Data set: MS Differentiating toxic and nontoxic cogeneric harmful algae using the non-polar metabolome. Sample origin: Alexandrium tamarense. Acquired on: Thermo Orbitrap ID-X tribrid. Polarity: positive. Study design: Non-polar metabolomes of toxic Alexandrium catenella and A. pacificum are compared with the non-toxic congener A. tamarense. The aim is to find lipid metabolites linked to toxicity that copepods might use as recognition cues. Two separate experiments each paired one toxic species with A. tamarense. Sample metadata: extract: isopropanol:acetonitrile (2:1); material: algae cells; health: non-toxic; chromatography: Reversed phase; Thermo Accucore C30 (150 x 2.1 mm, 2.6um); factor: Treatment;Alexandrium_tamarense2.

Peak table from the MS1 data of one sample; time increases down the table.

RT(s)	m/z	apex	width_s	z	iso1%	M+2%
44	252.144	1.5e6	4	1	12	-
44	223.989	9.1e5	4	1	26	31
45	192.159	4.0e6	4	1	9	-
45	151.035	2.8e6	4	1	8	19
45	170.066	2.4e6	4	1	8	14
45	166.086	1.1e6	4	-	-	-
45	179.074	8.0e5	4	-	-	-
45	174.149	7.8e5	3	-	-	-
45	242.000	7.0e5	4	1	26	27
45	245.113	2.7e6	4	1	11	-
45	613.340	1.7e6	3	1	23	-
45	194.118	1.7e6	4	1	9	-
45	657.367	1.2e6	3	-	-	-
45	178.123	9.0e5	3	-	-	-
45	701.393	8.7e5	3	1	34	-
45	467.301	7.4e5	2	-	-	-
45	511.327	7.0e5	3	2	40	-
46	437.236	4.6e6	3	1	14	-
46	481.262	3.5e6	3	1	22	-
46	525.288	2.7e6	3	1	26	-
46	569.314	2.3e6	3	1	20	-
46	285.145	9.1e5	4	-	-	-
46	872.542	6.8e5	4	-	-	-
46	305.157	4.7e6	3	1	14	-
46	261.131	2.3e6	3	-	-	-
46	696.438	2.3e6	4	1	32	-
46	217.105	1.7e6	3	-	-	-
46	784.490	1.3e6	3	1	34	-
46	184.032	1.1e6	2	-	-	-
46	916.569	7.4e5	3	-	-	-
47	608.385	4.3e6	4	1	32	-
47	283.175	4.2e6	3	1	10	-
47	652.411	3.6e6	4	1	30	-
47	371.228	2.9e6	3	1	20	-
47	300.202	2.8e6	3	-	-	-
47	213.091	2.3e6	4	-	-	-
47	239.083	2.3e6	2	-	-	-
47	701.494	2.3e6	2	1	30	-
47	171.044	2.2e6	4	-	-	-
47	153.034	2.2e6	4	-	-	-
47	409.183	2.2e6	3	1	17	-
47	351.066	2.0e6	2	-	-	-
47	453.845	1.8e6	3	-	-	-
47	239.149	1.6e6	3	-	-	-
47	740.464	1.5e6	4	1	37	-
47	239.081	1.4e6	3	-	-	-
47	475.325	1.2e6	2	-	-	-
47	828.516	1.0e6	4	1	34	-
47	497.236	8.7e5	3	-	-	-
47	372.259	7.6e5	2	-	-	-
47	195.123	7.4e5	2	-	-	-
47	295.115	3.4e6	2	-	-	-
47	365.157	2.4e6	3	-	-	-
47	309.131	2.0e6	2	-	-	-
47	306.155	1.6e6	4	-	-	-
47	311.089	1.4e6	2	-	-	-
47	453.210	1.4e6	3	-	-	-
47	321.131	1.3e6	4	-	-	-
47	246.134	1.3e6	4	-	-	-
47	905.680	1.0e6	3	1	57	-
47	340.259	6.6e5	2	-	-	-
48	287.149	4.3e6	4	-	-	-
48	227.175	2.8e6	3	-	-	-
48	273.133	2.8e6	4	-	-	-
48	320.170	1.9e6	4	-	-	-
48	199.096	1.9e6	4	-	-	-
48	308.186	1.8e6	3	-	-	-
48	278.160	8.5e5	3	-	-	-
49	169.086	3.4e6	7	-	-	-
49	318.155	3.0e6	4	-	-	-
49	348.165	2.7e6	4	-	-	-
49	177.091	2.6e6	3	-	-	-
49	331.175	2.0e6	4	-	-	-
49	292.175	2.0e6	4	-	-	-
49	250.144	1.6e6	4	-	-	-
49	181.086	1.5e6	6	-	-	-
49	304.139	1.5e6	3	-	-	-
49	233.117	1.4e6	3	-	-	-
49	317.159	1.4e6	5	-	-	-
49	350.217	1.3e6	3	-	-	-
49	446.202	1.3e6	6	-	-	-
49	263.127	1.3e6	4	-	-	-
49	292.191	1.2e6	3	-	-	-
49	245.138	1.1e6	3	-	-	-
49	201.112	1.0e6	4	-	-	-
49	345.154	9.2e5	3	-	-	-
49	229.107	9.0e5	5	-	-	-
49	259.118	8.6e5	4	-	-	-
49	277.105	8.6e5	2	-	-	-
49	262.129	8.3e5	3	-	-	-
49	301.128	8.2e5	4	-	-	-
49	476.213	7.9e5	5	-	-	-
49	223.097	7.2e5	3	-	-	-
49	374.181	4.7e6	6	1	19	-
49	286.165	4.4e6	4	-	-	-
49	209.117	4.3e6	4	-	-	-
49	362.181	4.0e6	6	1	20	-
49	297.133	3.3e6	6	-	-	-
49	285.133	3.2e6	5	-	-	-
49	315.144	3.1e6	4	-	-	-
49	195.102	3.0e6	3	-	-	-
49	237.112	2.9e6	4	-	-	-
49	258.134	2.9e6	5	-	-	-
49	243.123	2.7e6	4	-	-	-
49	330.155	2.7e6	5	1	25	-
49	404.191	2.7e6	6	-	-	-
49	225.112	2.5e6	6	-	-	-
49	416.191	2.1e6	6	-	-	-
49	300.144	1.8e6	3	-	-	-
49	167.107	1.8e6	5	-	-	-
49	267.123	1.8e6	6	-	-	-
49	390.176	1.7e6	5	-	-	-
49	323.149	1.6e6	7	-	-	-
49	373.186	1.6e6	8	-	-	-
49	271.118	1.5e6	5	-	-	-
49	219.102	1.4e6	3	-	-	-
49	313.128	1.4e6	4	-	-	-
49	357.154	1.1e6	6	-	-	-
49	211.096	1.1e6	5	-	-	-
49	173.096	1.0e6	3	-	-	-
49	203.107	1.0e6	5	-	-	-
49	392.192	9.9e5	4	-	-	-
49	279.120	9.9e5	3	-	-	-
49	342.155	8.7e5	3	-	-	-
49	350.181	8.2e5	4	-	-	-
49	185.081	7.2e5	3	-	-	-
50	314.160	4.8e6	6	-	-	-
50	344.170	4.3e6	5	-	-	-
50	281.138	4.1e6	6	-	-	-
50	418.207	4.0e6	6	1	23	-
50	251.128	3.6e6	5	-	-	-
50	420.223	3.4e6	6	-	-	-
50	474.233	2.9e6	7	-	-	-
50	235.133	2.9e6	5	-	-	-
50	341.159	2.6e6	6	-	-	-
50	460.218	2.6e6	6	-	-	-
50	386.181	2.4e6	6	-	-	-
50	279.159	2.4e6	9	-	-	-
50	360.165	2.3e6	5	-	-	-
50	486.233	1.9e6	7	-	-	-
50	478.265	1.9e6	10	-	-	-
50	448.218	1.9e6	6	-	-	-
50	276.144	1.8e6	6	-	-	-
50	163.112	1.8e6	4	-	-	-
50	530.260	1.6e6	9	-	-	-
50	548.270	1.5e6	7	-	-	-
50	371.170	1.5e6	6	-	-	-
50	316.139	1.5e6	3	-	-	-
50	381.190	1.5e6	3	-	-	-
50	217.122	1.4e6	5	-	-	-
50	359.170	1.4e6	4	-	-	-
50	516.244	1.4e6	8	-	-	-
50	259.154	1.2e6	4	-	-	-
50	279.123	1.2e6	6	-	-	-
50	490.228	1.1e6	6	-	-	-
50	383.170	9.6e5	4	-	-	-
50	277.143	9.5e5	6	-	-	-
50	372.165	9.1e5	4	-	-	-
50	309.133	8.9e5	4	-	-	-
50	427.196	8.6e5	4	-	-	-
50	463.237	8.2e5	5	-	-	-
50	428.191	8.1e5	5	-	-	-
50	167.070	8.0e5	4	-	-	-
50	458.202	7.5e5	5	-	-	-
50	415.196	7.0e5	2	-	-	-
50	328.212	4.2e6	8	-	-	-
50	329.159	3.4e6	6	1	20	20
50	355.175	3.3e6	6	-	-	-
50	288.144	3.2e6	5	-	-	-
50	265.144	3.1e6	6	-	-	-
50	430.207	3.1e6	6	-	-	-
50	400.197	2.9e6	6	-	-	-
50	295.154	2.7e6	8	-	-	-
50	211.133	2.6e6	6	-	-	-
50	183.102	2.3e6	7	-	-	-
50	221.117	2.3e6	5	-	-	-
50	336.202	2.2e6	4	-	-	-
50	249.149	2.2e6	7	-	-	-
50	215.128	2.1e6	5	-	-	-
50	406.207	2.0e6	7	-	-	-
50	327.144	2.0e6	5	-	-	-
50	334.222	1.9e6	7	-	-	-
50	298.165	1.9e6	5	-	-	-
50	175.112	1.8e6	6	-	-	-
50	373.222	1.7e6	6	-	-	-
50	384.202	1.7e6	6	-	-	-
50	293.138	1.6e6	6	-	-	-
50	367.175	1.5e6	5	-	-	-
50	187.112	1.4e6	4	-	-	-
50	298.173	1.4e6	8	-	-	-
50	165.091	1.4e6	8	-	-	-
50	415.233	1.4e6	10	-	-	-
50	402.176	1.4e6	5	-	-	-
50	576.301	1.4e6	10	-	-	-
50	522.364	1.3e6	2	-	-	-
50	159.117	1.3e6	8	-	-	-
50	247.133	1.2e6	4	-	-	-
50	262.165	1.2e6	6	-	-	-
50	161.096	1.2e6	6	-	-	-
50	434.202	1.1e6	5	-	-	-
